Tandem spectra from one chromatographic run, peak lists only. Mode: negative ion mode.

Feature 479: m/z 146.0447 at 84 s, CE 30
56.0422 25
64.0071 23
102.0544 100
128.0344 52

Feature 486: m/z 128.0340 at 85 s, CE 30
51.1203 15
61.0643 14
65.6326 15
69.8756 100
97.7144 17
128.0344 37

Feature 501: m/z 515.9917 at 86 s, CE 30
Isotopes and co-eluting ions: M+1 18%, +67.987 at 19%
52.0486 2
57.9068 2
72.9484 2
78.9574 26
92.9258 3
94.9236 3
96.9683 7
134.0465 44
135.0488 3
155.0482 2
158.9247 3
198.9185 6
210.9992 6
223.2278 2
238.9082 4
288.0384 4
294.9435 3
312.9522 76
346.0525 17
362.0482 5
372.8427 3
429.9944 45
430.9956 6
448.0061 100
449.0073 10
469.9930 5

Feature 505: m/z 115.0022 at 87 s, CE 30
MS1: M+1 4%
71.0123 100
90.9024 4
98.0238 5
115.0026 15

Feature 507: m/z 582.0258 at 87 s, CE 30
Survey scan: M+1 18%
78.9572 27
96.9683 4
115.0026 2
133.0132 10
134.0464 20
158.9243 17
179.0563 4
198.9185 5
211.0021 6
221.0671 2
294.9401 8
312.9520 63
328.0432 16
346.0534 39
383.1226 2
408.0151 7
426.0225 37
429.9950 41
430.9956 3
448.0062 100
449.0027 7
485.9796 7
507.9653 7
545.9467 5

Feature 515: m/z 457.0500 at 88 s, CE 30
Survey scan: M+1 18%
56.9158 3
78.9573 47
92.9267 11
94.9236 6
96.9683 30
102.8680 4
131.1361 3
158.9247 14
176.9346 10
192.9924 4
211.0021 13
266.9135 4
280.0212 8
304.3488 4
323.0296 100
324.0346 7
384.9858 4

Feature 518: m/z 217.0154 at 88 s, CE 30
71.0124 10
78.9575 31
96.9683 100
100.0080 8
101.0036 53
115.0026 7
118.0178 2
119.0141 18
127.0494 3
133.0136 9
156.9238 3
168.0429 8
198.9159 9
217.0147 82

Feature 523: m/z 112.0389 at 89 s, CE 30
68.0490 23
68.9943 100
84.0439 6
85.0274 2
112.0385 3

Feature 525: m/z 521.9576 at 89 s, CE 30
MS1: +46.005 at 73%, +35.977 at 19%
78.9573 29
92.9267 15
94.9236 10
96.9538 4
136.9168 6
150.0418 7
156.8473 4
158.9246 69
175.8723 4
176.9339 20
180.9068 10
241.8670 4
272.9578 12
282.0815 4
305.0198 4
312.9526 31
323.0300 8
344.0417 8
366.0205 43
384.0342 34
402.9973 6
424.0041 17
429.9959 9
442.0149 7
445.9904 5
448.0072 13
464.0009 16
467.9700 9
485.9775 100

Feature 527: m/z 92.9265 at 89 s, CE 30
51.3837 1
66.9211 1
71.4393 3
77.7990 1
92.9267 100

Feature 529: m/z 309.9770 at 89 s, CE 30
68.0490 3
78.9580 5
92.9267 5
94.9236 7
96.9584 24
104.9526 6
112.0385 100
115.0026 3
133.0134 22
146.0275 3
152.9385 8
154.9274 5
168.0095 3
186.9194 2
190.0163 3
211.0021 3
212.9547 6
231.9990 14
274.9534 3

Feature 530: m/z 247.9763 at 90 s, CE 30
68.0490 3
74.9606 2
90.9378 26
92.9266 12
112.0385 100
112.9836 10
133.0134 13
146.0275 5
155.0446 2
168.0095 13
169.9975 49
171.0005 2
189.0338 2
190.0159 6
211.9997 12
212.9550 4

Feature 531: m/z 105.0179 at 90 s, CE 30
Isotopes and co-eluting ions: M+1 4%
59.0124 14
62.9689 4
72.9916 52
75.0074 12
105.0178 100

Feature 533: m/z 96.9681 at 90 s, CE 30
78.9574 100
79.9556 2

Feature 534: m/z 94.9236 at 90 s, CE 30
58.2831 1
67.5707 1
72.0062 2
94.9236 100

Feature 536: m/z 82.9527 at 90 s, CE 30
66.9575 5
82.9526 100

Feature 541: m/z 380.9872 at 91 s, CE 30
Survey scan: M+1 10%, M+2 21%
51.0105 4
78.9573 53
92.9267 17
94.9236 13
96.9684 47
102.9551 10
111.0185 5
112.0385 7
134.0319 4
138.9791 4
146.0443 14
150.9788 5
166.9958 6
176.9100 5
182.1315 4
190.9715 6
211.0002 26
244.8961 18
280.0212 11
282.0410 5
302.0052 43
323.0295 100
324.0346 6
345.0122 16

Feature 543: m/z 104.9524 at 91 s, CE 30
59.0124 26
72.9917 100
75.0074 20

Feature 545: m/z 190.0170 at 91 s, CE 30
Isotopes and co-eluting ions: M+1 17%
68.0490 13
84.0439 5
85.0280 3
87.0073 3
111.0074 12
112.0385 100
113.0417 3
133.0133 18
143.0446 2
146.0104 2
155.0445 2

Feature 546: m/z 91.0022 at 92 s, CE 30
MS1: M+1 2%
52.2179 53
65.6406 51
70.9822 100

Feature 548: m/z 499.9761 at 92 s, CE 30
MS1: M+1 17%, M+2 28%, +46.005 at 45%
72.0480 12
78.9575 26
86.0297 6
92.9264 31
94.9236 19
158.9247 7
179.9047 7
180.9068 22
210.8423 7
268.8012 9
294.9387 6
312.9475 44
344.0417 13
346.0540 6
362.0482 12
402.9896 6
427.9817 9
445.9893 42
464.0001 100
464.9980 8

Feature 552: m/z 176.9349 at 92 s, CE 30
78.9574 100
101.0036 15
133.0295 3
146.0258 6
158.9246 41
175.0042 3
176.9345 53

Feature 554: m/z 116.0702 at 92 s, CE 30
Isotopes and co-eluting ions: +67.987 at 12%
73.0277 31
74.0233 14
75.9459 9
99.9243 19
104.9036 9
116.0698 100

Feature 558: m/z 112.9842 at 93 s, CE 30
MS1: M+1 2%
68.9942 100
112.9845 5

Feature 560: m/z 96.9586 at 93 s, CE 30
78.9574 100
79.9556 3
96.9583 63

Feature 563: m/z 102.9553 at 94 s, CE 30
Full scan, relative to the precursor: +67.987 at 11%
57.0329 60
72.3196 100
74.9600 84
79.3790 51
84.5977 53
92.5531 47

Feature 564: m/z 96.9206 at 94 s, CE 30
78.9574 100
79.9557 3

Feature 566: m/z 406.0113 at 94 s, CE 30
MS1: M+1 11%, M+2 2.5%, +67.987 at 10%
78.9574 59
96.9683 18
134.0464 6
150.9787 2
211.0023 8
346.0541 100
347.0575 30
348.0597 7
368.0413 3

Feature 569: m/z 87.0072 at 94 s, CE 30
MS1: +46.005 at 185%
68.0650 12
70.4396 28
85.2069 12
85.4581 12
87.0073 100

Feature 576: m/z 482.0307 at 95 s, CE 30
71.0230 3
78.9572 27
96.9683 4
134.0464 20
158.9246 100
174.9798 3
176.9345 10
192.9899 2
211.0020 12
214.9733 3
228.9506 3
232.9857 3
238.8906 6
272.9579 13
312.9525 5
346.0533 33
347.0575 2
362.0548 4
368.0406 21
383.9972 19
384.9815 11
402.0078 9
402.9973 6
424.9830 6

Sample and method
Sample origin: Homo sapiens
Acquired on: Agilent 6545 QTOF
Preparation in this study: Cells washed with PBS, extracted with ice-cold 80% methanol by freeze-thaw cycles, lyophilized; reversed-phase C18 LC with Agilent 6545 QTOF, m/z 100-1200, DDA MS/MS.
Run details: extract: 80% methanol; genotype: KDM2B knockdown (shKDM2B); strain: MDA-MB-231; material: breast cancer cells; chromatography: Reversed phase; Agilent InfityLab Poroshell 120 SB-C18 (100 x 2.1mm, 2.7um)
Title: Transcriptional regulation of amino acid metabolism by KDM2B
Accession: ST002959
